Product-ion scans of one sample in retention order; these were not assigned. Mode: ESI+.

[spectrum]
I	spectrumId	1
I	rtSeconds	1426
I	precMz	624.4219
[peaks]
[624.422, 100]
[622.431, 4]
[622.030, 1]
[621.929, 6]

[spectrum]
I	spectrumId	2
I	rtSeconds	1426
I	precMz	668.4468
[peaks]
[668.448, 100]
[666.539, 2]
[666.459, 1]
[665.951, 1]
[635.438, 4]
[634.936, 8]
[634.436, 12]
[602.909, 2]
[602.409, 4]
[601.376, 2]
[593.377, 2]
[309.281, 3]
[307.264, 3]
[227.201, 3]

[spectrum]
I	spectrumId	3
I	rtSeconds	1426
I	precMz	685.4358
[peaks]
[685.435, 100]
[683.475, 1]
[682.960, 1]

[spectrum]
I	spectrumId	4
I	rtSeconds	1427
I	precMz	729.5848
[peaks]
[729.585, 100]
[695.464, 1]
[688.445, 2]
[687.442, 7]
[686.439, 20]
[685.436, 1]

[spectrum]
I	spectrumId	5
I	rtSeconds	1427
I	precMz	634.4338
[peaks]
[634.434, 100]
[632.447, 7]
[602.911, 1]
[602.409, 2]
[569.453, 1]
[566.856, 2]
[566.354, 5]
[558.857, 1]
[558.357, 4]
[508.312, 1]
[309.280, 1]
[226.952, 1]
[90.977, 1]

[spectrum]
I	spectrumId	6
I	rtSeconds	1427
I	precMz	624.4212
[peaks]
[624.421, 100]
[622.430, 3]
[622.029, 2]
[621.929, 5]
[309.279, 1]

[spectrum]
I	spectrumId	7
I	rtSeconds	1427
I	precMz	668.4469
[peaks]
[668.448, 100]
[666.536, 2]
[666.459, 1]
[665.950, 1]
[635.941, 2]
[635.438, 3]
[634.935, 10]
[634.436, 10]
[633.929, 1]
[633.432, 1]
[602.908, 1]
[602.410, 3]
[601.372, 3]
[593.378, 3]
[309.279, 2]
[307.264, 2]
[227.200, 2]
[81.070, 1]

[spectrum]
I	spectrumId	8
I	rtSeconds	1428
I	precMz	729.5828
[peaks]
[729.584, 100]
[695.962, 1]
[695.462, 2]
[688.445, 2]
[687.441, 10]
[686.438, 27]
[685.432, 2]

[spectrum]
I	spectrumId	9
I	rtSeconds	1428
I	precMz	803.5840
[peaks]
[803.584, 100]
[634.931, 1]
[226.951, 1]
[138.102, 1]

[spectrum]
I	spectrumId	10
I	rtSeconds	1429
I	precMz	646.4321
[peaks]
[646.433, 100]
[644.443, 3]
[643.941, 5]
[579.359, 1]
[571.365, 1]
[309.279, 2]
[305.249, 1]

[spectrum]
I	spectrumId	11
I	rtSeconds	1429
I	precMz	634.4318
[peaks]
[634.434, 100]
[632.446, 9]
[602.909, 1]
[602.405, 1]
[569.453, 2]
[566.853, 1]
[566.354, 3]
[558.858, 2]
[558.357, 2]
[309.278, 1]
[307.265, 1]
[226.951, 2]
[90.977, 1]

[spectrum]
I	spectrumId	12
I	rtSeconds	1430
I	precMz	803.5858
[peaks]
[803.585, 100]
[463.252, 1]
[226.952, 1]
[138.103, 1]

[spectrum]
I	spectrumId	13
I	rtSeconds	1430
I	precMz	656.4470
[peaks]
[656.447, 100]
[654.459, 4]
[625.426, 1]
[624.922, 2]
[624.422, 2]
[589.371, 1]
[588.869, 2]
[588.366, 5]
[581.371, 1]
[580.870, 3]
[580.369, 5]
[530.325, 1]
[329.159, 1]
[309.278, 1]
[307.263, 1]
[285.131, 1]
[283.265, 1]
[271.151, 1]

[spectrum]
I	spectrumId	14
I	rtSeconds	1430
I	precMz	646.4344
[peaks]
[646.435, 100]
[644.443, 3]
[643.941, 5]
[579.361, 1]
[309.279, 1]
[305.247, 1]

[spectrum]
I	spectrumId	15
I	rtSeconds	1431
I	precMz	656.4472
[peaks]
[656.448, 100]
[654.932, 1]
[654.460, 4]
[636.429, 1]
[625.425, 1]
[624.924, 2]
[624.422, 2]
[589.372, 1]
[588.868, 2]
[588.367, 4]
[580.871, 2]
[580.371, 4]
[530.323, 1]
[309.280, 1]
[283.264, 1]
[271.153, 1]
[242.113, 1]
[241.105, 1]
[197.079, 1]

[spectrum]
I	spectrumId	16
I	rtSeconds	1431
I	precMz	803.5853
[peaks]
[803.586, 100]
[668.448, 1]
[463.252, 1]
[226.953, 1]
[138.103, 1]

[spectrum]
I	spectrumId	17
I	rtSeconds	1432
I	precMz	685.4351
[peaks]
[685.436, 100]
[683.482, 2]
[682.958, 1]
[307.263, 1]

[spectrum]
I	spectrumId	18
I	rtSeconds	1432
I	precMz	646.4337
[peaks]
[646.434, 100]
[644.444, 3]
[643.940, 4]
[309.280, 1]
[305.249, 1]

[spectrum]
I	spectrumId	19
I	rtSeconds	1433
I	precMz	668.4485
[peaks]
[668.448, 100]
[666.458, 3]
[665.955, 4]
[634.937, 1]
[634.437, 1]
[633.430, 1]
[602.410, 1]
[601.374, 1]
[593.379, 1]
[310.284, 1]
[309.280, 3]
[307.264, 1]
[305.249, 1]
[81.070, 1]

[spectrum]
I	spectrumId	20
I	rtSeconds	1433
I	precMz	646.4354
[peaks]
[646.436, 100]
[644.445, 3]
[643.943, 4]
[309.280, 1]
[305.250, 1]

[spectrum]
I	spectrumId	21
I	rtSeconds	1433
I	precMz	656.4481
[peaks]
[656.448, 100]
[654.935, 2]
[654.460, 4]
[654.434, 2]
[625.424, 1]
[624.921, 1]
[624.422, 3]
[588.868, 1]
[588.367, 4]
[580.870, 1]
[580.369, 3]
[530.327, 1]
[309.279, 1]
[283.265, 1]
[271.153, 1]
[199.132, 1]

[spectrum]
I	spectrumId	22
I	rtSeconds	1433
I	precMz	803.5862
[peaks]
[803.587, 100]
[668.949, 1]
[668.447, 1]
[463.250, 1]

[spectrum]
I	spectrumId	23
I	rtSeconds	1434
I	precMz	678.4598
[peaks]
[678.461, 100]
[676.943, 2]
[676.473, 4]
[663.456, 1]
[658.443, 1]
[647.438, 1]
[646.936, 4]
[646.435, 5]
[610.881, 3]
[610.380, 7]
[602.883, 3]
[602.383, 6]
[327.078, 1]
[325.275, 1]
[310.283, 1]
[309.280, 3]
[307.264, 1]
[285.131, 1]
[283.264, 2]
[271.153, 1]
[241.106, 1]
[199.133, 1]

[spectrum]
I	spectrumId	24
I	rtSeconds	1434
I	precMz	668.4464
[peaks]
[668.448, 100]
[666.457, 4]
[665.955, 6]
[634.434, 1]
[633.429, 1]
[310.283, 1]
[309.279, 3]
[307.262, 1]
[305.249, 2]

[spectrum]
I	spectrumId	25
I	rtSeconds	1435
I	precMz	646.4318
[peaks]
[646.435, 100]
[644.444, 2]
[643.942, 2]
[310.282, 1]
[309.279, 2]
[305.248, 1]

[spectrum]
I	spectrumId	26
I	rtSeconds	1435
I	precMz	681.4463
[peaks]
[679.464, 62]
[678.962, 100]
[646.936, 9]
[646.435, 10]
[611.383, 7]
[610.881, 16]
[610.379, 23]
[603.386, 5]
[602.884, 12]
[602.383, 18]

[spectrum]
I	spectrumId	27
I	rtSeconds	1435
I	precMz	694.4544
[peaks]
[694.450, 6]
[692.473, 17]
[691.965, 25]
[671.451, 7]
[624.892, 9]
[624.392, 26]
[623.890, 70]
[623.388, 100]
[616.897, 7]
[616.392, 19]
[615.892, 52]
[615.390, 85]
[601.390, 5]
[593.376, 7]
[565.846, 5]
[565.344, 9]
[309.279, 11]
[285.132, 6]
[271.153, 9]
[257.135, 6]
[241.106, 5]
[228.098, 6]

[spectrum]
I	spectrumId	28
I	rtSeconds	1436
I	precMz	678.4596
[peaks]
[678.461, 100]
[676.948, 2]
[676.471, 3]
[676.447, 2]
[647.439, 1]
[646.935, 3]
[646.435, 3]
[610.881, 2]
[610.379, 5]
[603.387, 1]
[602.884, 2]
[602.382, 4]
[325.274, 1]
[310.283, 1]
[309.280, 3]
[307.263, 1]
[283.263, 2]
[271.152, 1]
[257.137, 1]
[227.126, 1]
[199.133, 1]

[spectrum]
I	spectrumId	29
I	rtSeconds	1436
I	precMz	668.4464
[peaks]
[668.447, 100]
[666.455, 4]
[665.953, 6]
[310.282, 1]
[309.279, 3]
[305.248, 1]

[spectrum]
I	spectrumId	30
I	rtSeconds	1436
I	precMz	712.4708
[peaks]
[712.473, 100]
[710.485, 3]
[709.979, 2]
[679.963, 3]
[679.464, 10]
[678.962, 18]
[678.461, 25]
[677.953, 1]
[677.449, 2]
[646.934, 3]
[646.434, 4]
[645.400, 6]
[637.405, 5]
[610.380, 1]
[575.467, 2]
[309.278, 6]
[307.263, 5]
[227.201, 5]
[199.133, 1]

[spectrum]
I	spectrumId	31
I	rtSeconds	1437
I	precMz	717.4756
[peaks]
[717.476, 100]
[715.566, 3]
[715.478, 2]
[714.994, 2]
[693.460, 2]
[646.933, 2]
[646.401, 8]
[645.901, 15]
[645.400, 20]
[638.909, 2]
[638.405, 7]
[637.905, 16]
[637.401, 21]
[615.389, 2]
[602.883, 2]
[587.358, 2]
[309.279, 5]
[271.151, 2]
[241.107, 2]
[228.098, 2]
[227.201, 5]
[227.127, 2]

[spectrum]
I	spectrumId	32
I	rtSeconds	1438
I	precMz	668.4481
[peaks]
[668.447, 100]
[666.456, 3]
[665.955, 5]
[310.283, 1]
[309.279, 2]
[305.248, 2]

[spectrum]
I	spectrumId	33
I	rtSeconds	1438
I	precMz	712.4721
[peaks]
[712.474, 100]
[710.486, 3]
[709.980, 1]
[679.967, 2]
[679.463, 6]
[678.963, 12]
[678.461, 16]
[677.952, 2]
[677.453, 2]
[646.938, 2]
[646.433, 2]
[645.900, 1]
[645.401, 8]
[637.902, 2]
[637.402, 6]
[310.282, 1]
[309.279, 7]
[308.269, 1]
[307.264, 5]
[227.201, 4]
[199.133, 1]

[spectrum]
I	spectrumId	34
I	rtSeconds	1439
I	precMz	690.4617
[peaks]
[690.460, 100]
[688.470, 3]
[687.968, 4]
[656.948, 1]
[656.447, 1]
[655.940, 1]
[655.436, 1]
[623.387, 1]
[615.391, 1]
[310.282, 1]
[309.279, 4]
[307.264, 1]
[305.248, 1]
[81.071, 1]

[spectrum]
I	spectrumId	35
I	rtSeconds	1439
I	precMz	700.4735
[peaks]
[700.473, 100]
[698.954, 3]
[698.563, 1]
[698.485, 5]
[698.451, 4]
[669.453, 3]
[668.947, 7]
[668.447, 10]
[665.450, 1]
[633.396, 2]
[632.894, 6]
[632.393, 12]
[625.398, 1]
[624.896, 4]
[624.394, 9]
[309.280, 3]
[307.264, 1]
[283.264, 2]
[271.153, 1]
[226.952, 1]
[199.134, 1]
[90.977, 1]

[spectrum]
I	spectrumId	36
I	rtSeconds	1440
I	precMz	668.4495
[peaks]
[668.448, 100]
[666.457, 2]
[665.955, 3]
[310.284, 1]
[309.280, 2]
[306.252, 1]
[305.249, 1]

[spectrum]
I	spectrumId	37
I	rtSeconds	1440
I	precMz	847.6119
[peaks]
[847.612, 100]
[678.460, 1]
[226.952, 2]

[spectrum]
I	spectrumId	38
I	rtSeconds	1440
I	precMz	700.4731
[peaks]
[700.474, 100]
[698.956, 3]
[698.559, 1]
[698.486, 4]
[698.458, 2]
[669.451, 2]
[668.951, 4]
[668.449, 5]
[632.895, 3]
[632.394, 7]
[625.402, 1]
[624.898, 2]
[624.395, 5]
[325.275, 1]
[310.283, 1]
[309.279, 4]
[307.265, 1]
[283.264, 2]
[271.152, 1]
[226.952, 1]
[199.133, 2]
[90.977, 1]

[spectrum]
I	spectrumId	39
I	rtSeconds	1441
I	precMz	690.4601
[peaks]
[690.461, 100]
[688.470, 4]
[687.968, 6]
[655.943, 1]
[655.439, 1]
[310.283, 1]
[309.280, 3]
[306.251, 1]
[305.249, 2]

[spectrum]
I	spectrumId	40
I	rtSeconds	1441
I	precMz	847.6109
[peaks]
[847.612, 100]
[507.279, 1]
[226.952, 1]

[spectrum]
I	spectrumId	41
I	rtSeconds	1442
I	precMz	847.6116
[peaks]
[847.611, 100]
[845.597, 1]
[507.276, 1]
[226.951, 1]

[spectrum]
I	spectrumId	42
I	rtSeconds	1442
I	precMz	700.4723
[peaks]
[700.472, 100]
[698.954, 3]
[698.561, 2]
[698.485, 3]
[698.455, 3]
[680.454, 1]
[669.449, 1]
[668.948, 3]
[668.447, 4]
[632.893, 2]
[632.392, 4]
[624.894, 2]
[624.393, 4]
[362.925, 1]
[325.273, 1]
[309.278, 3]
[307.263, 1]
[283.263, 1]
[271.152, 1]
[226.951, 1]
[199.132, 1]
[90.977, 1]

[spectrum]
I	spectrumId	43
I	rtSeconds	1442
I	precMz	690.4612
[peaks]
[690.460, 100]
[688.469, 5]
[687.966, 7]
[656.445, 1]
[310.284, 1]
[309.279, 3]
[305.248, 2]
[81.070, 1]

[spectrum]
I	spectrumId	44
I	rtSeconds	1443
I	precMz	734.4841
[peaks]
[734.487, 100]
[732.495, 3]
[731.985, 3]
[701.978, 5]
[701.477, 10]
[700.975, 24]
[700.473, 33]
[668.948, 3]
[668.449, 4]
[667.914, 2]
[667.412, 7]
[659.418, 8]
[309.279, 7]
[307.263, 3]
[227.199, 3]

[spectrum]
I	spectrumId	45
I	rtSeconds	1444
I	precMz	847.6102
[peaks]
[847.612, 100]
[507.276, 1]
[226.952, 1]

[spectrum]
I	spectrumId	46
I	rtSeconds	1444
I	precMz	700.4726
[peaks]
[700.474, 100]
[698.954, 3]
[698.563, 2]
[698.487, 4]
[698.455, 3]
[669.452, 1]
[668.950, 3]
[668.448, 3]
[632.896, 2]
[632.392, 4]
[624.897, 1]
[624.394, 3]
[310.283, 1]
[309.279, 3]
[307.263, 1]
[283.263, 1]
[271.151, 1]
[226.953, 1]
[199.133, 1]

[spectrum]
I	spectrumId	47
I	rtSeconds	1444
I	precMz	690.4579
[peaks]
[690.460, 100]
[688.469, 4]
[687.968, 6]
[656.447, 1]
[310.283, 1]
[309.279, 3]
[305.247, 2]

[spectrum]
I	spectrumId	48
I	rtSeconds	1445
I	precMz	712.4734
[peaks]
[712.473, 100]
[710.483, 2]
[709.979, 3]
[678.960, 1]
[678.458, 1]
[677.953, 1]
[677.453, 1]
[645.400, 2]
[637.402, 2]
[310.282, 1]
[309.279, 3]
[305.247, 2]

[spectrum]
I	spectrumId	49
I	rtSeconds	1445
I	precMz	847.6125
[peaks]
[847.612, 100]
[712.976, 1]
[712.472, 1]
[507.277, 1]
[226.951, 1]

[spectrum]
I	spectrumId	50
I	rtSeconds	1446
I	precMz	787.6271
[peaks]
[787.627, 100]
[785.588, 1]
[785.538, 1]
[722.991, 1]
[722.487, 1]
[124.087, 1]

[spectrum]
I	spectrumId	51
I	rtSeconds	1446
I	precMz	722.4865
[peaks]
[722.486, 100]
[720.969, 6]
[720.500, 7]
[720.467, 7]
[702.474, 1]
[691.465, 4]
[690.961, 9]
[690.459, 11]
[687.463, 2]
[685.437, 1]
[655.410, 2]
[654.908, 6]
[654.405, 11]
[647.409, 2]
[646.910, 5]
[646.408, 11]
[309.278, 3]
[283.264, 3]
[271.152, 1]
[199.132, 2]

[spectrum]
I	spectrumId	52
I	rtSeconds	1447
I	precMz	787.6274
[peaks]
[787.628, 100]
[785.527, 1]
[722.988, 1]
[722.488, 2]

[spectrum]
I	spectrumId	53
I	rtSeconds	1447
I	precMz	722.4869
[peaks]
[722.488, 100]
[720.972, 5]
[720.498, 5]
[720.468, 5]
[691.970, 1]
[691.467, 2]
[690.963, 4]
[690.462, 7]
[685.437, 1]
[654.908, 4]
[654.407, 8]
[647.413, 1]
[646.910, 5]
[646.409, 7]
[596.368, 1]
[325.274, 1]
[309.280, 4]
[307.265, 2]
[283.264, 2]
[271.151, 1]

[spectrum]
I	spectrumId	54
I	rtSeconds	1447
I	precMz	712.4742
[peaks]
[712.474, 100]
[710.484, 5]
[709.981, 7]
[677.960, 1]
[677.450, 1]
[310.282, 1]
[309.280, 4]
[305.249, 2]

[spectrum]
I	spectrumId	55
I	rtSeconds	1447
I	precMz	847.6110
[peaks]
[847.614, 100]
[507.280, 1]
[226.953, 1]

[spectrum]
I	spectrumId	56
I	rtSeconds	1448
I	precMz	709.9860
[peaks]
[709.982, 100]
[708.468, 10]
[707.493, 10]
[707.454, 6]
[678.459, 6]
[677.453, 5]
[310.283, 9]
[309.280, 35]
[307.263, 5]
[306.251, 6]
[305.249, 21]
[283.265, 4]
[121.102, 5]
[81.070, 5]

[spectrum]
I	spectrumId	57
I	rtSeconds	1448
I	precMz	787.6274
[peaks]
[787.628, 100]
[722.987, 1]
[722.488, 1]
[123.091, 1]

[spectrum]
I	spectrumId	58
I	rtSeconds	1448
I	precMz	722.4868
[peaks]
[722.487, 100]
[720.964, 3]
[720.500, 3]
[720.467, 3]
[720.014, 1]
[691.467, 1]
[690.962, 3]
[690.461, 4]
[685.437, 1]
[655.410, 1]
[654.908, 4]
[654.407, 7]
[646.910, 3]
[646.409, 6]
[325.275, 1]
[310.282, 1]
[309.280, 4]
[307.264, 2]
[283.263, 2]
[271.152, 1]
[199.133, 1]

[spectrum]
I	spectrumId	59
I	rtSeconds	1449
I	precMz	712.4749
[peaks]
[712.475, 100]
[710.483, 5]
[709.981, 7]
[310.283, 1]
[309.280, 4]
[306.252, 1]
[305.248, 2]

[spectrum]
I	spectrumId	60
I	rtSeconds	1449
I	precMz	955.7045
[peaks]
[955.706, 100]

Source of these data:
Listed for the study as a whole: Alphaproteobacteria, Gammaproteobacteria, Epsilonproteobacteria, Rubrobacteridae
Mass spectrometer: maXis
Extract: acetone extract of biomass
Material: bacterial cells
Method: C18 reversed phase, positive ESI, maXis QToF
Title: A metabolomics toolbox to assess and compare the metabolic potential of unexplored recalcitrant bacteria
